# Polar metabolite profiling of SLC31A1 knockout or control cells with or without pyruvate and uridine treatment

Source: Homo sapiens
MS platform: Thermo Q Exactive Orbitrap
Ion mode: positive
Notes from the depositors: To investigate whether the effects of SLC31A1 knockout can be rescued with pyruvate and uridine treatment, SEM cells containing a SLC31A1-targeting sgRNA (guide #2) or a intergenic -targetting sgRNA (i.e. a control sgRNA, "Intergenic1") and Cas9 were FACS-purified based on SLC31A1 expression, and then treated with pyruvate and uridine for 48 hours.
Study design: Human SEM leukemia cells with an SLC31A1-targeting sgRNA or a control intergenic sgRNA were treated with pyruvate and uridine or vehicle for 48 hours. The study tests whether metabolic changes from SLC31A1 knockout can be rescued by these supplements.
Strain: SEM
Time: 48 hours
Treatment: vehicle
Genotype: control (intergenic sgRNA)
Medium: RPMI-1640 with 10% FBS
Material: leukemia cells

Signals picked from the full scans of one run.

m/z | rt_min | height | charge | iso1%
904.585 | 1.51 | 2.7e6 | 1 | 53
790.555 | 1.51 | 1.6e6 | 1 | 48
627.530 | 1.51 | 7.6e5 | 1 | 49
836.534 | 1.51 | 7.1e5 | 1 | 45
838.550 | 1.51 | 7.0e5 | 1 | 48
902.570 | 1.51 | 6.2e5 | 1 | 48
887.557 | 1.51 | 4.9e5 | 1 | 51
840.565 | 1.51 | 4.6e5 | 1 | 48
788.538 | 1.51 | 4.5e5 | 1 | 53
812.538 | 1.51 | 4.5e5 | 1 | 57
902.388 | 1.54 | 9.4e5 | 1 | 56
918.367 | 1.54 | 4.6e5 | 1 | 61
766.529 | 1.56 | 2.0e6 | 1 | 48
474.008 | 1.56 | 1.3e6 | 1 | 19
750.533 | 1.56 | 1.2e6 | 1 | 55
442.036 | 1.56 | 8.6e5 | 1 | 20
680.473 | 1.56 | 5.3e5 | 1 | 55
663.451 | 1.56 | 4.7e5 | 1 | 46
748.517 | 1.56 | 4.5e5 | 1 | 49
538.520 | 1.56 | 4.1e5 | 1 | 46
808.579 | 1.58 | 1.3e7 | 1 | 47
782.562 | 1.58 | 9.0e6 | 1 | 46
834.596 | 1.58 | 4.5e6 | 1 | 56
768.545 | 1.58 | 4.0e6 | 1 | 48
836.605 | 1.58 | 3.8e6 | - | -
832.581 | 1.58 | 3.6e6 | 1 | 58
806.563 | 1.58 | 3.3e6 | 1 | 54
752.550 | 1.58 | 2.2e6 | 1 | 45
724.523 | 1.58 | 2.0e6 | 1 | 43
391.283 | 1.58 | 1.8e6 | 1 | 30
795.602 | 1.58 | 1.5e6 | - | -
792.583 | 1.58 | 1.2e6 | 1 | 50
780.546 | 1.58 | 1.2e6 | 1 | 47
858.591 | 1.58 | 1.1e6 | 1 | 50
856.576 | 1.58 | 8.3e5 | 1 | 62
794.561 | 1.58 | 7.7e5 | 1 | 53
700.566 | 1.58 | 6.4e5 | 1 | 35
860.607 | 1.58 | 6.3e5 | 1 | 65
149.023 | 1.58 | 6.2e5 | - | -
830.564 | 1.58 | 6.1e5 | 1 | 62
89.842 | 1.58 | 6.1e5 | - | -
854.560 | 1.58 | 6.0e5 | 1 | 52
740.518 | 1.58 | 5.1e5 | 1 | 39
778.566 | 1.58 | 4.9e5 | - | -
818.600 | 1.58 | 4.7e5 | 1 | 51
804.548 | 1.58 | 4.5e5 | 1 | 43
312.325 | 1.58 | 4.3e5 | - | -
772.577 | 1.61 | 2.0e6 | 1 | 50
744.550 | 1.61 | 1.5e6 | 1 | 59
399.249 | 1.61 | 9.2e5 | 1 | 22
796.577 | 1.61 | 7.6e5 | 1 | 55
820.615 | 1.61 | 6.6e5 | 1 | 50
86.951 | 1.61 | 4.4e5 | - | -
393.285 | 1.63 | 1.9e7 | 1 | 22
149.060 | 1.63 | 1.0e7 | 1 | 13
376.258 | 1.63 | 9.1e6 | 1 | 25
434.311 | 1.63 | 3.5e6 | 1 | 29
332.148 | 1.63 | 3.4e6 | 1 | 20
315.122 | 1.63 | 3.3e6 | 1 | 19
163.075 | 1.63 | 1.8e6 | 1 | 18
87.399 | 1.63 | 1.3e6 | - | -
756.545 | 1.63 | 1.2e6 | 1 | 51
352.159 | 1.63 | 8.6e5 | 1 | 18
718.533 | 1.63 | 7.7e5 | 1 | 43
343.152 | 1.63 | 7.0e5 | 1 | 26
360.179 | 1.63 | 6.9e5 | 1 | 29
421.316 | 1.63 | 5.0e5 | 1 | 20
760.576 | 1.66 | 4.0e7 | 1 | 47
786.593 | 1.66 | 2.8e7 | 1 | 49
732.549 | 1.66 | 1.8e7 | 1 | 43
810.594 | 1.66 | 1.5e7 | 1 | 49
788.608 | 1.66 | 1.2e7 | 1 | 43
758.561 | 1.66 | 1.2e7 | 1 | 50
784.577 | 1.66 | 6.7e6 | 1 | 46
706.532 | 1.66 | 3.7e6 | 1 | 45
794.598 | 1.66 | 3.3e6 | - | -
746.565 | 1.66 | 2.9e6 | 1 | 47
796.614 | 1.66 | 2.7e6 | 1 | 60
718.569 | 1.66 | 2.5e6 | 1 | 44
768.582 | 1.66 | 2.5e6 | 1 | 50
730.534 | 1.66 | 2.1e6 | 1 | 44
837.610 | 1.66 | 2.0e6 | 1 | 81
84.508 | 1.66 | 1.9e6 | - | -
311.185 | 1.66 | 1.7e6 | 1 | 18
774.592 | 1.66 | 1.5e6 | 1 | 46
744.586 | 1.66 | 1.3e6 | 1 | 44
766.566 | 1.66 | 1.1e6 | 1 | 59
704.518 | 1.66 | 9.9e5 | 1 | 41
81.394 | 1.66 | 9.3e5 | - | -
84.620 | 1.66 | 9.1e5 | - | -
178.123 | 1.66 | 8.5e5 | - | -
772.613 | 1.66 | 7.5e5 | 1 | 53
800.609 | 1.66 | 7.4e5 | 1 | 44
184.073 | 1.66 | 7.0e5 | - | -
171.138 | 1.66 | 6.7e5 | - | -
90.066 | 1.66 | 6.6e5 | - | -
87.510 | 1.66 | 6.6e5 | - | -
716.553 | 1.66 | 6.5e5 | 1 | 47
84.284 | 1.66 | 5.6e5 | - | -
87.623 | 1.66 | 4.8e5 | 1 | 14
